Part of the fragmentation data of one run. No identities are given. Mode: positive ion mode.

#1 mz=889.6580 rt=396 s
strong (>30%): 889.6545
medium (5-30%): 887.6415 885.7118
weak (<5%): 355.0694 888.0734 371.1019 227.2036 163.0717 728.3837 166.1322 334.1141 236.1701 885.9021 202.1392 239.0991 425.1259 125.0492 683.0682 683.2262 717.0020 799.0763 102.0973

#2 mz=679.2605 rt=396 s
strong (>30%): 365.1362 337.1038
medium (5-30%): 366.1362 227.1983 338.1105 307.2612
weak (<5%): 677.5215 339.1156 677.5850 663.4539

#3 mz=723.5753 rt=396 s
strong (>30%): 723.5710 663.4514
medium (5-30%): 664.4529 607.3894 720.4976 307.2646 721.5507 227.1969 708.5817 262.2526 217.1842 721.4720 551.3265 665.4550 685.4478 721.0027 686.4313 133.0871 552.3365
weak (<5%): 173.1188 495.2565 694.9388

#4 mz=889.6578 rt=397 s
strong (>30%): 889.6583
medium (5-30%): 355.0704 227.1979
weak (<5%): 885.7054 887.6366 97.0631 496.3412 159.1418 488.3302 517.3073 226.1768 621.4259 415.0777 483.2579 395.2466 886.6304 284.0883 239.1778 536.4890 183.1042 285.0052 323.2477

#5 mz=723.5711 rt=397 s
strong (>30%): 723.5733
medium (5-30%): 663.4503 607.3979 721.5536 551.3304 720.4937 495.2737 664.4572 721.0072 307.2602
weak (<5%): 552.3434 721.5983 722.0007 685.4335 228.2040 553.3392 608.4045 115.0694 721.5016 262.2545 381.1884 139.9836

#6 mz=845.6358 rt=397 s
strong (>30%): 845.6284
medium (5-30%): 842.6040 841.9272 175.1335 842.2540 844.0657 841.6640 137.0990 157.1171 842.2139 233.1733 371.2339 842.1021 843.1113 843.5983 273.1866 842.9247 843.5413 331.2288 337.1030 841.5769 398.2388

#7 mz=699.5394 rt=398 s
strong (>30%): 699.5356
medium (5-30%): 159.1313 697.5566
weak (<5%): 355.2857 337.1047 117.0881 233.1777 383.2646 193.7692 301.2087 367.0349 696.6165 697.5071 218.8219 228.2213 312.2859 487.3333 585.6627 662.6124 307.2661 612.4041 305.8744

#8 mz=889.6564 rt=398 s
strong (>30%): 889.6567
weak (<5%): 885.7045 886.5101 228.2032 446.9888 885.6699 886.6891 229.2080 305.8727 886.3762 116.0778 356.0743 729.4958 737.4900 886.9064 411.4457 462.8073 115.9699 137.1032 386.8122 215.1443 309.2358

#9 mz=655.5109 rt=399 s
strong (>30%): 655.5150
medium (5-30%): 338.1065 337.1046 339.1154
weak (<5%): 652.5247 653.5578 653.4866 157.0981 365.1288 193.7742 271.0871 133.0863 232.1110 636.6236 137.1123 260.1527 311.1546 391.2086 422.0925 340.0741 637.3818 294.0026

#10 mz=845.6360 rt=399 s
strong (>30%): 845.6331
medium (5-30%): 841.9285 842.2485 841.6638
weak (<5%): 227.1986 841.5963 117.0893 842.5962 841.5413 323.2555 199.1622 843.6129 215.1500 842.7078 440.2971 842.6675 273.1857 195.1438 267.2098 828.6544 216.0899 292.2277

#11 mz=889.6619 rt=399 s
strong (>30%): 889.6582
medium (5-30%): 227.1995 885.6871 233.1725 887.6681
weak (<5%): 885.6546 476.3295 799.4929 301.1983 887.0706 204.1534 496.4468 870.0301 255.0942 273.1771 214.1337 492.2560 717.5170 797.3920 885.2832 133.0831 302.2103

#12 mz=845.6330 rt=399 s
strong (>30%): 845.6302
medium (5-30%): 842.2407 841.9169
weak (<5%): 228.2009 841.6640 842.7018 842.5907 843.6219 841.6183 842.3311 843.7065 309.2892 841.7448 773.6176 323.2614 800.5674 843.5800 227.1974 521.3811 844.0118 267.0054 829.6677

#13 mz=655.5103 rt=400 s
strong (>30%): 655.5103 337.1067 338.1096
medium (5-30%): 339.1108 653.5143
weak (<5%): 260.2144 291.2345 652.6171 146.1066 652.5378 414.8814 309.1689 233.1594 653.4717 214.1561 227.2024 442.2570 610.4569 428.9724 572.5029 101.0965 123.1098

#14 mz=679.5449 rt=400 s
strong (>30%): 365.1358 337.1052 679.5486
medium (5-30%): 366.1381 338.1057 677.5263 367.1444
weak (<5%): 339.1075 677.4646 227.2025

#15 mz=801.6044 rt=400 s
strong (>30%): 801.6049
medium (5-30%): 799.6133 797.6462 175.1334 157.1184 798.6511 799.7541 408.7675 233.1781
weak (<5%): 137.1051 333.2873 309.2923 247.0549 133.0806 172.9103 293.0614 797.5756 735.3821 318.0757 357.6932 86.1012 172.1009

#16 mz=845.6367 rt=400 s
strong (>30%): 845.6313
medium (5-30%): 841.9135
weak (<5%): 842.2432 227.2035 842.6732 841.5759 137.1035 365.1347 841.6772 101.0919 843.6190 844.0535 378.2830 843.7119 118.0846 228.1929 843.6595 99.0748 203.1324 233.1837 117.0835 843.5494

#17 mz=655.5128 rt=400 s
strong (>30%): 655.5138 338.1066 337.1054
medium (5-30%): 339.1147 653.5240 653.4846
weak (<5%): 651.5173 117.0867 635.0080 338.2391 338.0578 520.4048 574.0098 155.0219 313.0619 417.0986 573.3543 355.0260 161.1286 389.0548 279.1995 293.2079

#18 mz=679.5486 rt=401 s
strong (>30%): 365.1358 679.5499 337.1047
medium (5-30%): 366.1434 338.1033
weak (<5%): 367.1371 227.2017 117.0850

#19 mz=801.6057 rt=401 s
strong (>30%): 801.6050
medium (5-30%): 117.0861 175.1306
weak (<5%): 798.6255 797.6378 799.6138 115.0721 799.5683 291.2151 326.2780 334.2520 784.5019 601.4391 137.1042 176.0651 699.9703 272.0742 257.0635 365.1766 413.0552 501.2245 282.0633

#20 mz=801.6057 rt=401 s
strong (>30%): 801.6067
weak (<5%): 117.0862 797.6580 798.6145 798.6639 797.6031 175.1256 796.5433 799.5864 797.5029 799.6604 175.1517 233.1781 323.2477 203.0994 797.5486 101.0906 108.0595 194.7730 228.1715 81.0256 526.3193

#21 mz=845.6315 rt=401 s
strong (>30%): 845.6316
medium (5-30%): 841.9060
weak (<5%): 227.1973 841.5656 841.6823 842.2540 337.1041 842.6674 842.6232 445.1219 291.2140 355.0671 841.6173 116.0804 195.1460 530.4092 843.9290 629.4517 287.2775 87.0421 307.1607 842.5626

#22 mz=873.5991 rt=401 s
strong (>30%): 873.5975
medium (5-30%): 869.6714 871.1303 871.6644
weak (<5%): 313.2005 101.0896 583.3961 871.6131 117.0880 870.6749 812.6599 206.1413 351.2460 870.3154 870.6501 178.1367 447.3175 853.5549 812.0530 851.2955 869.6023 503.3729

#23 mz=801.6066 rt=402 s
strong (>30%): 801.6064
weak (<5%): 117.0863 797.6285 798.6509 227.1995 233.1719 323.2578 137.1033 175.1289 799.5888 159.1340 87.0390 407.2977 337.1043 309.2810 215.1568 799.5339 331.2264 555.5268 228.2025 75.0424 331.7288

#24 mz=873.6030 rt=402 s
strong (>30%): 873.5988
medium (5-30%): 871.6155 215.1436 869.6805
weak (<5%): 563.3817 870.6570 159.1347 117.0861 871.1467 871.2007 390.2413 715.6342 871.4498 186.1116 80.0491 220.0173 243.1969 307.2609 447.3160 621.4192 683.8507 765.7806

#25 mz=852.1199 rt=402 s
strong (>30%): 233.1749 117.0869 262.1938 166.1232 175.1306 204.1546
medium (5-30%): 195.1469 108.0819 115.0707 99.0744 118.0902 157.1187 848.6465 231.1604 286.8543 474.3530 116.0763 242.1754 137.1021 349.2495 407.3071 234.1762

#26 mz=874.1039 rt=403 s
strong (>30%): 874.1031
medium (5-30%): 872.5916 872.1243 871.1199
weak (<5%): 871.6249 871.5746 680.4681 331.2283 244.1614 503.3085 365.1331 583.9049 101.0907 117.0982 622.4162 794.5288 147.1214 506.3492 870.6852 871.7752 872.2577 418.8127

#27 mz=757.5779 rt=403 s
strong (>30%): 757.5808
medium (5-30%): 755.5989 753.6178
weak (<5%): 175.1279 117.0875 228.2067 524.8458 445.2337 227.1969 755.5439 525.8507 545.3602 215.1457 754.5305 467.3947 135.0375 244.1617 496.3367 545.8478 306.2147 584.3271 360.2903

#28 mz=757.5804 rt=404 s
strong (>30%): 757.5812
medium (5-30%): 755.6036
weak (<5%): 438.2814 445.2319 380.2530 337.1033 467.3104 496.8243 754.5746 228.2072 754.6193 468.8163 101.0918 447.2982 755.4314 99.0778 175.1271 348.9264 496.3284 233.1669 215.1597 411.4260

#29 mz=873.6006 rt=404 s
strong (>30%): 873.6025
medium (5-30%): 871.6212 871.1319
weak (<5%): 869.6954 273.1928 679.4604 738.5046 175.1280 563.3944 261.1402 795.5497 870.6104 619.3997 823.8427 853.5778 564.3806 830.5657 851.0406 138.1116 737.5042 224.1738 511.7639

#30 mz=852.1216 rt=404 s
strong (>30%): 175.1301 233.1727 117.0876 291.2179 137.1043 108.0827 262.1883 99.0775
medium (5-30%): 204.1514 157.1212 599.4399 320.2373 483.3518 371.1034 101.0861 234.1785 291.7178 195.1483 87.0418 425.3185 159.1314 292.2138

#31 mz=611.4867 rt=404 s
strong (>30%): 611.4849
medium (5-30%): 411.3622 217.1061 608.4798
weak (<5%): 337.1097 412.3586 585.0185 285.0963 417.2273 419.9931 151.0786 149.1305 601.6906 215.1375 407.9830 530.8394 339.1326 603.8591 417.1943 532.0663 609.5047 251.0284

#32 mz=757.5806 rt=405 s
strong (>30%): 757.5812
weak (<5%): 754.6021 438.2868 227.2000 755.5853 753.6184 409.7672 445.2341 307.2590 233.1744 738.5806 583.3989 117.0882 157.1192 351.2134 408.2484 234.1780 349.2567 525.3539 99.0740 295.0575 755.3836

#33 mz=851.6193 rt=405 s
strong (>30%): 233.1740 175.1307 115.0726 320.2406 108.0833 204.1518 262.1988 166.1257 117.0882 137.1028 291.2179 367.2681 291.7186
medium (5-30%): 101.0871 847.6378 349.2606 217.1785 347.2408 541.3926 118.0900 523.3836 224.1702

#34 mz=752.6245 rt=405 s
strong (>30%): 752.6168 227.1997 215.1417 233.1740
medium (5-30%): 117.0843 137.1011 159.1345 195.1500 322.2064 563.3749 228.2036 101.0921 750.5156 315.2556 133.0824 641.4294 99.0741 177.1092 583.9095 447.8112 505.3384 749.8375

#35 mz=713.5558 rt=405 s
strong (>30%): 713.5497
medium (5-30%): 711.5588 337.1035 366.1368
weak (<5%): 186.1136 561.3653 108.0830 366.7243 710.5459 101.0619 175.1229 447.2930 514.3718 523.3879 123.1128 216.0977 278.2746 580.9737 117.0896 225.1280 179.1747 549.5134

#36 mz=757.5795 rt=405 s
strong (>30%): 757.5811
weak (<5%): 754.6332 380.2487 753.6313 99.0722 755.6198 117.0886 227.1989 337.1122 215.1414 525.3480 467.3067 447.2994 157.1213 755.5682 583.3987 306.2026 496.8237 755.4775 445.2338 248.1665 322.2050

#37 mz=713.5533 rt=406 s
strong (>30%): 713.5533
medium (5-30%): 711.5755 117.0898
weak (<5%): 711.5386 710.7956 338.1049 332.1628 442.8971 365.1471 711.3276 215.1422 233.1944 679.4613 83.0992 268.1240 711.3699 227.1983 167.1428 499.3176 649.3774 468.3008 150.0636

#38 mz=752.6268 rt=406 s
strong (>30%): 227.1982 752.6221
medium (5-30%): 186.1256 563.3750 108.0849 137.1031 427.2972 195.8007 157.1123 427.8005 750.5138 447.2881 317.8813 83.0799 206.1383 438.2895 749.5193 166.1292 228.1995 195.1449 411.3622 621.4078

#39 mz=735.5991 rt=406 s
strong (>30%): 227.1990
medium (5-30%): 228.2099 175.1271 359.3103 421.2340 211.1218 127.1425 229.2104 349.2484 380.2478 257.2452 375.2151 418.1756 433.3046 200.0910 253.0826 280.0897 467.3234
weak (<5%): 159.1323 166.1261 315.2563 539.2969

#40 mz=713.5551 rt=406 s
strong (>30%): 713.5530
weak (<5%): 711.5437 711.4644 709.5981 323.2606 227.2031 710.5887 108.0801 257.2533 299.0619 711.3994 571.3276 651.6283 203.1072 411.2090 295.0989 295.1671 365.1383 481.9308 291.1517 582.3745 669.8982

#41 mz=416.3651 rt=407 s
strong (>30%): 416.3639
medium (5-30%): 151.0721 191.1047 205.1203 414.3560 363.7280
weak (<5%): 396.4159 248.9992 354.1361 149.0181 334.7275 150.0654 227.1552 252.9058 388.1284 205.0946 241.0465 245.8824 298.2632 213.0267 163.1330 95.0780

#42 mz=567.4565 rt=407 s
strong (>30%): 567.4595
medium (5-30%): 564.6028 565.4791 272.2437 310.3174 327.3379 117.0839 195.1504 565.3889 565.5627
weak (<5%): 99.0758 137.1032 175.1287 237.1114 535.4235 509.0166 373.0313 513.0709 429.0936 119.9602 301.2932 337.1105

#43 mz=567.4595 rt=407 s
strong (>30%): 567.4594
medium (5-30%): 282.2740 565.5721 485.3875 565.4735 117.0866 217.1044 175.1268 173.0757 310.3177
weak (<5%): 564.6216 339.1818 115.0711 294.1764 299.2998 486.3774 300.2882 333.2197 421.2328 425.3078 497.8203 166.1314

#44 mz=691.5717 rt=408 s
strong (>30%): 227.2001
medium (5-30%): 117.0886 233.1765 195.8007 389.2448 186.1201 177.1138 292.8733 679.4738 228.2037 689.4692 214.1313 337.9071 283.2611 691.5621 251.1699 622.3967 97.0597 135.0734 196.1475 255.2370 447.3094

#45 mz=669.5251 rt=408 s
strong (>30%): 669.5331
medium (5-30%): 667.5355 268.2636 667.4534 666.5281 325.1968 241.0911 665.0052 233.1217 366.1374 123.0390 137.0026 652.5962 653.5886 121.0249 281.1275 397.2223 337.0854 643.4046 309.2726 666.9666
weak (<5%): 131.1069

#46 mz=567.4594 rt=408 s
strong (>30%): 567.4593
medium (5-30%): 565.5704 137.1050 485.3818 565.4647 81.0652 565.5040
weak (<5%): 158.9795 326.1737 255.2285 234.1786 175.1215 564.5280 166.1330 310.3145 251.1257 281.2909 251.1683 293.2122 564.5889 385.2933 503.0713

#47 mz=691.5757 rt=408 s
strong (>30%): 227.2004
medium (5-30%): 228.1996 186.1227 99.0833 175.1350 215.1429 195.8015 563.3771 177.1242 197.1115 279.8669 81.0269 108.0753 99.0425 688.4654 291.2185 213.0470 113.1307 273.2410 158.1204 413.6931
weak (<5%): 157.1101

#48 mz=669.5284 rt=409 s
strong (>30%): 669.5252
medium (5-30%): 667.5366
weak (<5%): 667.4826 206.1521 337.1069 389.0610 373.2959 583.3909 517.3513 233.1719 301.1623 652.6280 666.2087 192.0760 240.1157 410.3547 502.9348 115.9590 131.0785 227.0090 233.1566 387.1644

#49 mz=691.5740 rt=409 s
strong (>30%): 227.1999
medium (5-30%): 228.2002 175.1323 101.0897 166.1275 99.0749 137.1036 688.6180 336.7276 563.3657 561.3657 215.1294 221.0594 188.1012 85.0985 317.8900 465.3519 108.0782 195.1356 337.1706 214.1379 405.0283

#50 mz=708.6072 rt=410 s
strong (>30%): 365.1350 227.2009
medium (5-30%): 706.1514 706.4830 366.1441 706.8140 228.2009
weak (<5%): 367.1424 157.1209 315.2894 706.5619 244.1629 465.3544

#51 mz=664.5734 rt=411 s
strong (>30%): 227.2003 664.5687 607.3907 495.2650
medium (5-30%): 551.3210 608.3912 662.4832 365.1239 337.0988 661.4776 497.2724 272.2579 648.5974 496.2695 195.1293 247.8326 217.1908 228.2024 607.4808 157.0659 662.6172 351.0700

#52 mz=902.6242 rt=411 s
strong (>30%): 902.6282
medium (5-30%): 115.0718 900.6798 551.5202 899.6909 900.6341 313.2684 641.1328 108.0858 245.1536 482.2321 537.5079 565.5055 101.0909 273.1903 764.5261 900.3039 289.0963 740.4985 853.5761 863.6010 121.0495

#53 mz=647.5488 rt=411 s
strong (>30%): 337.1044
medium (5-30%): 227.2008 338.1083
weak (<5%): 228.2049

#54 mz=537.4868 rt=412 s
strong (>30%): 489.8037 537.4848 282.2774
medium (5-30%): 426.7954 381.8035 491.8152 111.1139 299.3046 337.1098 489.7427 101.0540 251.2686 179.1880 408.7904 507.8170 518.4984 363.8015 255.1238 519.4971 263.2723 421.2555 471.7973

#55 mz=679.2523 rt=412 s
strong (>30%): 365.1361 337.1051
medium (5-30%): 366.1366 338.1073 677.5340 367.1395

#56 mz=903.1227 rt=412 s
strong (>30%): 903.1311 900.6666
medium (5-30%): 899.6571 900.1288 899.7141 186.1314 899.9537 79.0600 87.0738 616.4841 505.3338 679.4610 383.3924 232.8004 431.2809 567.8718 273.1791 311.3062 387.0563 699.3943 848.7686 318.1261

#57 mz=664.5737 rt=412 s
strong (>30%): 227.1998 664.5751 607.3930 495.2628 228.1987
medium (5-30%): 551.3286 552.3312 608.3925 661.4891 89.0532 338.0910 337.1034 327.0843 351.2167 378.2072 496.2878 533.5178 612.3790 430.3254 296.1592 183.2061 435.2788

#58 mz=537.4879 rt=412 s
strong (>30%): 537.4893 489.8090
medium (5-30%): 381.8000 426.7898 282.2707 264.2272 518.4922 109.0968 263.2322 507.8158 318.7914 363.7882 173.0814 280.8716 299.3094 469.8062 471.7896 101.0549 283.2805 337.8055 262.2575 81.0628

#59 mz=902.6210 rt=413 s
strong (>30%): 902.6211
medium (5-30%): 900.6466 898.7107 215.1692 291.2153 899.6594
weak (<5%): 737.5215 900.1481 848.8380 898.6172 159.1333 264.1848 900.3806 255.1519 679.4620 528.7781 185.1104 186.1239 255.2255 273.1809 418.2808 505.4408

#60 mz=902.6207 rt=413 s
strong (>30%): 902.6234
medium (5-30%): 900.6458 899.6858
weak (<5%): 679.4570 621.4158 175.1320 900.1549 869.8561 186.1202 233.1653 898.7139 898.8266 657.4985 459.2846 265.1488 565.5365 900.7166 89.0608 159.1403 505.3310 118.0908 737.4958

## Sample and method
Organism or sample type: Homo sapiens
Instrument: maXis
Study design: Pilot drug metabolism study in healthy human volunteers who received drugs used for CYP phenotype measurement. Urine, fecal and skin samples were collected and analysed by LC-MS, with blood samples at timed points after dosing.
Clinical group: healthy
Material: skin
Dataset: DrugMetabolism
Tags: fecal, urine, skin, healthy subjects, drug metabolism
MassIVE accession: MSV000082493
